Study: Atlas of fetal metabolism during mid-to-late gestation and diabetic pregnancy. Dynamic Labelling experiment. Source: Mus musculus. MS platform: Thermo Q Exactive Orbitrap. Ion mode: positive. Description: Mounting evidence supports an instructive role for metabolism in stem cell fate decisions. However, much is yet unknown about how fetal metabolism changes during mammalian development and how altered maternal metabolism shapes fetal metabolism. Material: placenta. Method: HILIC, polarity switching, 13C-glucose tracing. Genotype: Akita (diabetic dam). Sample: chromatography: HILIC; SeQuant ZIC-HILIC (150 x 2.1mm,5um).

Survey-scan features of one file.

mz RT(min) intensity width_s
121.0282 3.72 6.4e3 55
276.1429 3.72 5.8e3 53
283.1278 3.72 5.6e3 26
302.1585 3.72 4.4e3 36
113.1090 3.77 2.2e4 42
310.1384 3.77 1.4e4 26
139.1225 3.77 1.3e4 142
171.0620 3.77 8.1e3 19
330.0579 3.77 7.0e3 16
85.0763 3.77 6.4e3 103
415.2092 3.77 6.2e3 96
118.0497 3.77 6.0e3 23
186.1846 3.77 4.9e3 56
284.2934 3.82 4.8e4 13
209.0680 3.82 4.5e4 16
226.0231 3.82 4.2e4 10
158.1096 3.82 3.7e4 23
146.1171 3.82 3.6e4 29
250.0417 3.82 3.3e4 13
112.1088 3.82 3.2e4 62
231.1070 3.82 2.9e4 26
119.0684 3.82 2.5e4 16
220.1001 3.82 2.3e4 26
206.1017 3.82 2.1e4 26
144.0803 3.82 2.1e4 13
183.0733 3.82 1.9e4 13
110.0714 3.82 1.8e4 36
253.1283 3.82 1.6e4 10
152.0562 3.82 1.5e4 26
188.0536 3.82 1.5e4 19
215.0760 3.82 1.4e4 33
121.0645 3.82 1.2e4 13
417.1959 3.82 1.2e4 19
325.1525 3.82 1.2e4 16
186.0754 3.82 1.1e4 32
76.0397 3.82 1.1e4 19
197.9802 3.82 9.7e3 13
215.1018 3.82 8.3e3 62
162.0132 3.82 7.0e3 19
316.0130 3.82 6.4e3 39
275.0737 3.82 6.3e3 23
227.1383 3.82 6.2e3 33
462.1441 3.82 5.1e3 26
96.0788 3.82 4.9e3 32
153.1381 3.82 4.4e3 65
230.1377 3.88 6.9e4 36
187.1071 3.88 5.7e4 23
161.0916 3.88 5.0e4 13
115.0631 3.88 4.6e4 22
114.0703 3.88 2.9e4 22
114.0620 3.88 2.8e4 19
222.1067 3.88 2.5e4 29
217.1173 3.88 2.2e4 26
159.0647 3.88 2.1e4 36
192.1012 3.88 1.7e4 32
616.1737 3.88 1.5e4 59
124.0867 3.88 1.5e4 45
156.0763 3.88 1.4e4 36
186.0867 3.88 1.4e4 26
218.1269 3.88 1.3e4 32
114.0714 3.88 1.1e4 16
158.0964 3.88 9.3e3 16
149.0805 3.88 8.8e3 19
201.0863 3.88 8.4e3 36
100.0395 3.88 7.1e3 36
296.1478 3.88 6.1e3 29
206.0887 3.88 5.3e3 113
234.1842 3.88 5.2e3 36
209.0591 3.88 4.8e3 86
225.1224 3.88 4.1e3 43
99.0918 3.88 4.0e3 26
136.0478 3.93 5.5e4 22
226.0812 3.93 5.1e4 26
241.0784 3.93 2.8e4 33
248.0631 3.93 2.2e4 23
114.0694 3.93 2.1e4 22
181.0522 3.93 2.1e4 26
221.1035 3.93 1.6e4 26
173.0916 3.93 1.4e4 26
152.0217 3.93 1.4e4 19
212.0737 3.93 1.3e4 29
320.0950 3.93 1.3e4 29
202.0704 3.93 1.3e4 29
264.0370 3.93 1.1e4 23
277.1980 3.93 1.0e4 132
244.0886 3.93 8.7e3 26
346.1092 3.93 7.1e3 23
329.0035 3.93 6.8e3 109
327.0764 3.93 5.3e3 69
175.0895 3.93 5.1e3 92
191.1019 3.98 3.2e4 26
286.1207 3.98 1.8e4 29
274.0909 3.98 1.7e4 26
267.1327 3.98 1.6e4 23
114.1186 3.98 1.5e4 145
113.0345 3.98 1.5e4 20
601.3312 3.98 1.2e4 26
289.0394 3.98 1.2e4 16
328.1309 3.98 1.0e4 29
324.1275 3.98 1.0e4 36
163.0415 3.98 1.0e4 26
290.8830 3.98 1.0e4 16
146.9251 3.98 9.3e3 42
110.0965 3.98 8.9e3 139
292.1015 3.98 7.0e3 29
335.1948 3.98 6.4e3 122
336.0691 3.98 6.0e3 19
213.0839 3.98 6.0e3 13
187.0703 3.98 5.8e3 26
114.0888 3.98 4.9e3 19
197.1530 3.98 4.3e3 65
229.1537 4.04 6.6e4 36
158.1240 4.04 5.2e4 26
255.1326 4.04 3.0e4 29
298.1132 4.04 2.9e4 26
256.0873 4.04 2.5e4 23
159.1141 4.04 2.4e4 26
141.1129 4.04 2.3e4 46
250.8907 4.04 2.0e4 20
189.0725 4.04 2.0e4 23
208.1171 4.04 1.2e4 19
283.1639 4.04 1.1e4 102
203.1019 4.04 1.1e4 23
195.9950 4.04 9.0e3 26
184.9194 4.04 7.5e3 23
115.0501 4.04 7.1e3 26
211.1005 4.10 4.2e4 26
141.0653 4.10 3.1e4 23
289.1746 4.10 1.9e4 39
211.0681 4.10 1.7e4 29
192.1376 4.10 1.4e4 68
143.1174 4.10 1.2e4 26
269.0731 4.10 1.1e4 13
155.0446 4.10 1.1e4 13
277.0718 4.10 1.0e4 26
246.1324 4.10 9.4e3 36
183.1010 4.10 7.2e3 92
433.3291 4.10 6.3e3 129
261.2161 4.10 5.9e3 16
116.1068 4.10 5.2e3 85
148.0599 4.15 4.9e4 20
295.0649 4.15 4.2e4 16
132.0955 4.15 2.2e4 16
192.0860 4.15 1.6e4 23
312.1097 4.15 1.4e4 29
114.0549 4.15 1.1e4 32
288.1427 4.15 9.2e3 20
117.0658 4.15 6.1e3 16
182.1172 4.15 5.0e3 26
189.0864 4.21 6.9e4 26
144.0652 4.21 5.8e4 20
268.1393 4.21 5.4e4 16
106.0499 4.21 4.2e4 20
172.0597 4.21 3.6e4 26
280.1378 4.21 3.2e4 23
212.1049 4.21 2.3e4 92
166.0468 4.21 2.2e4 16
171.0759 4.21 2.1e4 23
148.0964 4.21 1.7e4 20
286.1580 4.21 1.7e4 20
160.0243 4.21 1.6e4 20
192.0237 4.21 1.5e4 16
110.0349 4.21 1.4e4 16
196.0962 4.21 1.4e4 29
195.0872 4.21 1.2e4 36
139.0973 4.21 9.4e3 13
320.2055 4.21 8.6e3 29
143.0811 4.21 8.1e3 23
292.0343 4.21 7.3e3 20
113.0709 4.21 4.7e3 23
146.0594 4.26 6.8e4 16
231.0731 4.26 6.4e4 16
94.0653 4.26 4.5e4 16
120.0442 4.26 3.4e4 16
163.0859 4.26 3.1e4 16
213.1224 4.26 2.4e4 42
253.0548 4.26 2.3e4 16
302.3040 4.26 2.3e4 23
221.0912 4.26 2.0e4 16
227.1129 4.26 1.9e4 29
163.0729 4.26 1.9e4 16
180.1013 4.26 1.9e4 26
222.0129 4.26 1.9e4 13
221.1123 4.26 1.5e4 23
176.0370 4.26 1.3e4 13
99.0442 4.26 1.2e4 20
370.2317 4.26 1.0e4 16
384.2190 4.26 8.5e3 55
88.0396 4.26 8.1e3 33
87.0937 4.26 7.8e3 13
198.1120 4.26 6.4e3 72
304.2985 4.31 4.6e4 29
300.2885 4.31 4.5e4 20
129.0656 4.31 3.5e4 20
174.1120 4.31 2.9e4 13
216.0574 4.31 2.8e4 32
133.0986 4.31 2.7e4 20
329.1409 4.31 2.0e4 16
147.0760 4.31 1.9e4 23
201.1308 4.31 1.5e4 26
